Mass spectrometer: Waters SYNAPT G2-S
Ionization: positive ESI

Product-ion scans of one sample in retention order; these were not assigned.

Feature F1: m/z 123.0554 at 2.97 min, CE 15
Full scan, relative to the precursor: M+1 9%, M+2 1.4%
mz,intensity
107.0499,216
123.0558,999

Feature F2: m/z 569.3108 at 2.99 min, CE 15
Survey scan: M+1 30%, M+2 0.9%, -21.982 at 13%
mz,intensity
94.1105,7
132.8936,5
166.9651,6
199.1230,5
228.1790,6
269.3333,8
273.0065,5
300.1138,7
345.2176,7
374.9172,8
503.3080,7
538.2107,6
557.3296,7
569.3113,999

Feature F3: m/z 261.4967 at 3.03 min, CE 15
mz,intensity
111.0277,218
132.9043,361
133.9113,717
146.0175,124
147.8732,129
149.9068,134
151.9234,999
157.8957,208
163.9231,188
165.8501,124
168.9268,203
201.0261,223
203.8569,148
209.8724,139

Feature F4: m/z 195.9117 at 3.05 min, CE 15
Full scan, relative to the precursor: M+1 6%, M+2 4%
mz,intensity
72.9385,246
89.9414,869
115.9413,999
124.8958,287
136.0521,550
138.9503,449
155.0292,232
156.9735,203
168.0816,275
183.9251,348

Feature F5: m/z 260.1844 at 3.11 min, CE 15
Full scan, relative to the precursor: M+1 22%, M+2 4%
mz,intensity
85.0284,758
86.0323,276
132.9020,535
133.9095,319
145.1042,207
150.9153,336
151.9227,999
168.9257,258
170.1600,198
174.9940,370
181.9402,241
185.0784,362
201.8548,250
202.1395,267

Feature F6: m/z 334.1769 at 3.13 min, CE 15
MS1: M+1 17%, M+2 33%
mz,intensity
81.0696,68
82.0732,77
120.0575,999
120.1281,63
122.0545,552
123.1157,210
153.8330,68
194.8524,62
253.1674,82
296.0326,66
302.0906,77
320.8800,68
331.3782,65
331.6732,62

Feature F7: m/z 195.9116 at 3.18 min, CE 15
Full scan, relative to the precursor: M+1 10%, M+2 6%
mz,intensity
72.9373,848
83.9589,832
113.9628,630
117.9324,260
131.9764,738
138.9545,999
138.9646,766
158.9077,479
167.0861,356
174.9719,205

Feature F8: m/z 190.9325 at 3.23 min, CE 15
mz,intensity
111.9675,246
132.9024,999
133.9042,421
135.0437,279
148.9044,393
150.9185,377
151.0249,311
163.9713,459
168.9292,508
176.0573,295

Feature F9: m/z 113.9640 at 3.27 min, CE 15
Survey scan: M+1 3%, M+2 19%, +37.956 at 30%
mz,intensity
51.9543,588
73.0316,999
75.0478,441
79.0761,470
95.1041,667
101.1065,558

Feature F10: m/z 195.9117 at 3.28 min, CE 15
mz,intensity
72.9362,416
113.9633,999
114.9677,777
124.0766,611
126.8943,545
127.9035,971
135.0804,583
138.9520,611
154.9116,636
156.8879,555
158.0774,638
176.8963,576
177.8961,638

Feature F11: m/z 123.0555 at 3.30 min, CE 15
mz,intensity
84.9612,999
85.0256,429
91.8667,567
123.0566,567

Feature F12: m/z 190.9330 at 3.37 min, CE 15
mz,intensity
125.8428,318
130.9251,424
132.9055,999
135.0423,270
136.0473,343
162.0660,257
164.0605,545
175.0664,303
178.0815,272

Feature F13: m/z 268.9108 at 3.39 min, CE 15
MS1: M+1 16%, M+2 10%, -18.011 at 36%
mz,intensity
96.9847,406
103.0539,542
107.8984,745
119.0836,440
119.0890,406
120.9753,474
128.8916,576
147.0786,455
179.1506,491
182.9362,999
192.8722,914
208.9013,677
210.8778,779
261.1797,542

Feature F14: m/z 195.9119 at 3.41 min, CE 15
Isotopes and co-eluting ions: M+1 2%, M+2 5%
mz,intensity
66.0590,607
71.9538,842
72.9378,842
93.0301,509
93.0666,607
106.8525,685
106.9632,548
117.9303,627
120.9536,999
125.1073,901
137.0469,646
140.1449,725
146.9607,509
187.0828,842

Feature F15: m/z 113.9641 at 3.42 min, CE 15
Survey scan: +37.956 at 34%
mz,intensity
68.2577,999
111.9507,616

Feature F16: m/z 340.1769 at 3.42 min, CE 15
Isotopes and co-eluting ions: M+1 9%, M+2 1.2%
mz,intensity
93.0690,377
115.0520,438
128.9860,999
133.9490,661
140.9870,397
159.1181,852
171.8620,470
181.8639,411
191.8652,426
211.8213,470
214.2220,558
249.8788,485
262.8635,470
303.0291,426

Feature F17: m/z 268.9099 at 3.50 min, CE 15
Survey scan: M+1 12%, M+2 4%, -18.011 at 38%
mz,intensity
84.9592,507
119.0860,658
133.9063,609
144.0854,512
156.8881,536
189.0000,536
198.9301,658
201.8969,487
203.1486,658
209.9425,999
210.8848,877
212.8908,560
226.8703,585
235.9019,609

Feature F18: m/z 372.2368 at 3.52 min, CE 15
mz,intensity
130.0665,999
132.9046,523
140.9619,595
143.9520,571
152.9047,619
183.1214,666
240.1105,666
260.8317,880
268.1808,761
274.7862,523
275.7944,714
311.8179,690
330.8736,523
357.1219,547

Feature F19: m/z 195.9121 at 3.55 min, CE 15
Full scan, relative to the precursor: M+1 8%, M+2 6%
mz,intensity
57.9321,209
72.9371,341
96.9630,396
110.0880,385
110.9761,999
113.9649,165
115.9664,231
124.0766,305
128.9020,176
148.9984,352
150.9146,286
156.8902,605
168.1105,308
177.0331,330

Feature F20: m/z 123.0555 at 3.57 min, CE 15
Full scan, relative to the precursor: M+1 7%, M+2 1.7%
mz,intensity
54.8483,561
84.6895,543
89.3572,350
123.0582,999

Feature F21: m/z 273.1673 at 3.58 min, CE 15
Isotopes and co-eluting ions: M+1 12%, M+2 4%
mz,intensity
116.9110,233
131.9165,241
132.9033,314
134.8929,270
151.9231,284
166.9214,270
171.8575,263
173.8708,219
186.0106,212
191.9420,511
195.9002,223
195.9123,233
252.8425,255
273.1674,999

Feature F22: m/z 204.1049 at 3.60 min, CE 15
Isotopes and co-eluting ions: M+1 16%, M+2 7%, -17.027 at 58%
mz,intensity
84.0881,552
99.0699,999
100.1124,537
102.1251,552
104.9574,895
130.0633,671
131.0083,477
131.0702,507
132.0819,566
138.1508,760
158.1741,835
170.0584,641
187.0811,805
196.0303,895

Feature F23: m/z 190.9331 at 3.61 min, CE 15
mz,intensity
103.9117,313
107.1142,278
118.0608,174
126.0979,217
132.9021,217
133.0773,174
135.0426,686
148.0628,339
149.0838,209
152.0643,191
156.8881,209
178.0757,269
180.0342,999
184.8141,382

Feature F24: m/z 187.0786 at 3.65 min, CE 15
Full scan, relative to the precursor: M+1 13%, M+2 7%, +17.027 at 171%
mz,intensity
60.9016,737
86.0482,468
88.0221,562
91.0564,999
96.9618,468
118.9191,468
134.0586,843
145.0749,749

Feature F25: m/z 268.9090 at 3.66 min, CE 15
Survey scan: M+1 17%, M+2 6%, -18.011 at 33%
mz,intensity
94.9805,276
132.9866,493
143.0589,349
152.9079,217
152.9166,253
158.8920,313
167.9350,217
172.1145,445
177.0179,361
192.8686,337
192.9381,337
194.0906,229
196.8742,289
251.1564,999

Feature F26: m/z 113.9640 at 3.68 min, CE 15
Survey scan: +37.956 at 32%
mz,intensity
56.0393,272
68.9346,341
75.0913,272
78.9593,999
84.0206,563
96.9663,472
97.0226,509
111.9472,291

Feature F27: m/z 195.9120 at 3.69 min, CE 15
mz,intensity
72.9385,387
96.9618,341
101.9842,478
115.9650,999
117.9332,410
128.1131,569
138.9624,500
143.0982,500
156.1153,615
156.9775,432
182.1555,705
183.1761,364

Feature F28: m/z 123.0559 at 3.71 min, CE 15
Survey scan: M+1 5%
mz,intensity
80.0506,999
82.0742,411

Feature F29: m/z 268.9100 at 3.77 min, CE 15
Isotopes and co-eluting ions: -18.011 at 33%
mz,intensity
97.9687,771
116.0615,628
118.9238,628
126.8748,742
134.8923,628
142.8739,970
164.0744,881
164.9238,942
181.1016,999
182.9370,628
210.8777,781
230.8869,628
248.8864,657
259.0957,599

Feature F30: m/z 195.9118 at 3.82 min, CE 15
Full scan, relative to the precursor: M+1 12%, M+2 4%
mz,intensity
69.9357,475
81.0568,433
96.9589,317
99.1159,363
108.0522,421
113.9646,999
117.9611,280
119.1117,308
132.0138,405
132.8307,420
136.9314,350
140.9615,350
142.1227,280
147.1501,447

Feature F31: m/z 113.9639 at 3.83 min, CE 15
mz,intensity
89.4585,404
92.2665,999
94.1795,547
98.0379,666

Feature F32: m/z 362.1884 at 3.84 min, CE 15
mz,intensity
99.0450,555
103.0604,592
105.0692,422
127.9356,426
159.1156,407
181.1058,999
182.1052,426
225.8544,777
240.1966,462
269.8558,426
279.1599,629
344.0846,574
346.1813,740
359.9957,518

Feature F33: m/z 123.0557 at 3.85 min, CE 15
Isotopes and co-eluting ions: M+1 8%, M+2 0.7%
mz,intensity
73.0219,937
123.0539,999

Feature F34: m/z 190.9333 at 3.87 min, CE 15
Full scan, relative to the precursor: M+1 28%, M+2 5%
mz,intensity
53.9393,488
73.0990,511
73.9852,743
86.0364,581
97.9691,837
98.0830,720
132.9072,979
134.8880,493
134.9256,488
135.0464,999
138.9638,767
159.8247,976
160.0884,674
161.0950,534

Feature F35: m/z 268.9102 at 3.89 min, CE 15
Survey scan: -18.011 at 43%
mz,intensity
113.9622,666
154.8921,603
167.0438,520
167.8772,541
172.9043,916
177.8869,833
182.9190,999
185.8851,937
189.9764,728
191.0851,583
195.9125,812
210.8779,687
214.0954,728
230.8770,687

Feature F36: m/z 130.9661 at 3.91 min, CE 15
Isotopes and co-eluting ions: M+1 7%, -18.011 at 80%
mz,intensity
91.0559,999
112.9554,573

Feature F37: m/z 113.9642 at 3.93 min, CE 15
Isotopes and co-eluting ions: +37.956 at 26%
mz,intensity
58.0028,517
68.9537,999
76.9256,990
111.9507,551

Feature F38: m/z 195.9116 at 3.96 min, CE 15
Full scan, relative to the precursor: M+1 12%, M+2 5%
mz,intensity
72.9383,425
92.0602,659
96.9619,361
104.9572,723
113.9668,911
120.9548,999
122.9471,358
138.9616,872
143.8990,999
149.0727,574
162.9160,340
165.0690,701

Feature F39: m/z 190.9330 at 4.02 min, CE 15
mz,intensity
104.9595,384
107.0464,999
107.0521,563
132.9058,666
135.0399,897
148.8118,743
150.9103,376
150.9171,597
158.0217,563
168.8983,666
171.9012,871

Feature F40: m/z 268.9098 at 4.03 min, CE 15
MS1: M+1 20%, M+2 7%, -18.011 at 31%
mz,intensity
105.0334,586
133.9094,524
136.9321,713
155.8598,437
155.9880,608
162.0566,524
170.0937,461
188.0530,713
194.0907,461
210.8781,999
214.8315,860
226.9239,923
244.8649,776
255.1205,650

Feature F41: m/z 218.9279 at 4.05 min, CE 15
mz,intensity
91.9822,608
120.9560,543
122.9713,999
124.9044,695
128.0588,695
148.9204,478
150.9153,434
151.9141,586
151.9255,586
160.1120,565
162.9776,561
188.0938,890
200.0643,607
202.0793,413

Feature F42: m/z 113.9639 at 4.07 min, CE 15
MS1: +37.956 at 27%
mz,intensity
71.0379,424
81.0056,265
84.9623,454
104.1179,999

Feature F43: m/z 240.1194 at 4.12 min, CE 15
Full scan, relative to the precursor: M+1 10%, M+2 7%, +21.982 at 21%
mz,intensity
70.0775,355
72.9378,555
93.0592,511
96.0485,400
132.9005,522
132.9039,583
136.9935,311
140.9597,466
147.0087,999
155.8627,644
166.0754,422
206.8585,311

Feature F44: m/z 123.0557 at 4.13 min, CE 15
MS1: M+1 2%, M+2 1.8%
mz,intensity
111.3144,999
123.0562,294

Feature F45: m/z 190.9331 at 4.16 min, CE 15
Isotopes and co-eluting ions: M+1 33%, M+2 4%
mz,intensity
64.9698,384
70.0715,365
107.0516,384
107.9598,826
108.9600,269
132.9066,423
133.9053,823
135.0450,999
148.9450,596

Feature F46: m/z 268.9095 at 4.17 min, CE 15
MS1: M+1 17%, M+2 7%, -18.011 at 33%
mz,intensity
132.9039,809
140.9172,460
175.8951,476
175.9089,396
182.9347,619
197.0202,999
214.8779,840
218.9696,539
226.9286,491
227.1769,476
247.8182,619
250.8996,365
261.8651,587
266.8025,380

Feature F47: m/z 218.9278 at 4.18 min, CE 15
mz,intensity
55.9316,733
91.0539,739
105.0736,774
115.0543,537
124.1383,483
131.0856,967
132.9047,639
133.9245,999
138.9423,677
149.0571,902
189.0471,483
194.9063,935
210.2038,516
215.1278,516

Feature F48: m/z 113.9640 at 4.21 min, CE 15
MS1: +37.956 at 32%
mz,intensity
70.4142,999

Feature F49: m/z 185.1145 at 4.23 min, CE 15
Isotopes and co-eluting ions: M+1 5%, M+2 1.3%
mz,intensity
67.0413,699
72.9864,533
98.9608,466
120.9572,999
130.9772,699

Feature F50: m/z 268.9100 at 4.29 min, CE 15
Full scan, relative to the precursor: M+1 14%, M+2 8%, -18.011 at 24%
mz,intensity
148.8061,522
149.9020,477
157.9766,477
166.9311,590
167.8697,540
169.8664,636
208.1285,704
208.8643,545
217.8857,726
223.9369,726
226.9129,522
227.9514,704
252.0002,999
262.7292,636

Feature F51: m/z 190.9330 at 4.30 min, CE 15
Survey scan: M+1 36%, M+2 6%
mz,intensity
104.9583,303
107.0474,999
107.0518,748
130.8978,563
132.9021,602
146.8930,430
163.0290,541
183.0000,584

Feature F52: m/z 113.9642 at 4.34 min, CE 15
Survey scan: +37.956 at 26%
mz,intensity
51.0715,401
52.9334,535
52.9733,731
60.0091,357
63.0262,482
69.8876,339
69.9728,963
75.0721,963
77.0994,999
82.9172,574
111.8708,285

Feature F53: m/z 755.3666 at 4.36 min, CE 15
mz,intensity
184.0749,815
221.0736,313
265.8243,457
273.2475,457
318.1689,635
322.7009,415
393.1483,474
546.2573,330
569.2169,271
613.6662,390
615.6552,330
627.7853,390
688.1068,296
710.8508,999

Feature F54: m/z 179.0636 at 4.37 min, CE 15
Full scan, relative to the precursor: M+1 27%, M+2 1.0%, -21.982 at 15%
mz,intensity
92.0591,67
100.8951,73
108.0018,70
123.8988,86
135.0138,490
136.0212,744
137.0227,95
138.0172,162
148.0236,76
163.0329,57
164.0385,279
165.0415,172
177.0504,70
179.0643,999

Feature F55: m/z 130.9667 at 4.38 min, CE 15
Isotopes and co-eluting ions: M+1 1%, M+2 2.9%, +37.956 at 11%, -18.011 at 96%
mz,intensity
72.9360,999

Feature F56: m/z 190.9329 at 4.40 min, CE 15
mz,intensity
75.9160,561
76.0367,347
79.0505,368
91.0998,368
102.1186,386
122.9677,491
125.1227,999
136.0373,403
142.0204,456
165.1119,403
166.8857,456
167.2043,596
175.8979,542
184.0286,911

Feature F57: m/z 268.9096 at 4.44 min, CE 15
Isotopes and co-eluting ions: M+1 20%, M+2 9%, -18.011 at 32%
mz,intensity
97.9685,271
144.9978,259
149.0244,247
149.9081,247
170.9075,530
180.9196,296
182.9380,358
186.8846,284
192.8874,247
198.9343,284
210.8814,999
227.8589,284
229.8951,247
253.7940,481

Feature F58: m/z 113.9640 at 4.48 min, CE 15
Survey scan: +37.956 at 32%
mz,intensity
53.9649,815
65.9615,488
66.0352,524
82.9418,999
84.8829,799
89.9848,533
97.0921,444
100.9722,555
102.0842,592
103.0571,311

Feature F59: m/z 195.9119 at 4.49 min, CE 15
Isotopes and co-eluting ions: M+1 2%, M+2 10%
mz,intensity
72.9380,589
96.8599,482
100.9336,392
115.1551,356
117.9353,571
129.8360,392
142.1214,446
161.8480,518
163.0564,999
170.1014,500
170.7902,714
179.9646,963
181.9785,731
184.1128,375

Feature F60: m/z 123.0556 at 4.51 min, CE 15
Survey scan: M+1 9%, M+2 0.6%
mz,intensity
75.3675,234
115.1305,173
123.0541,999
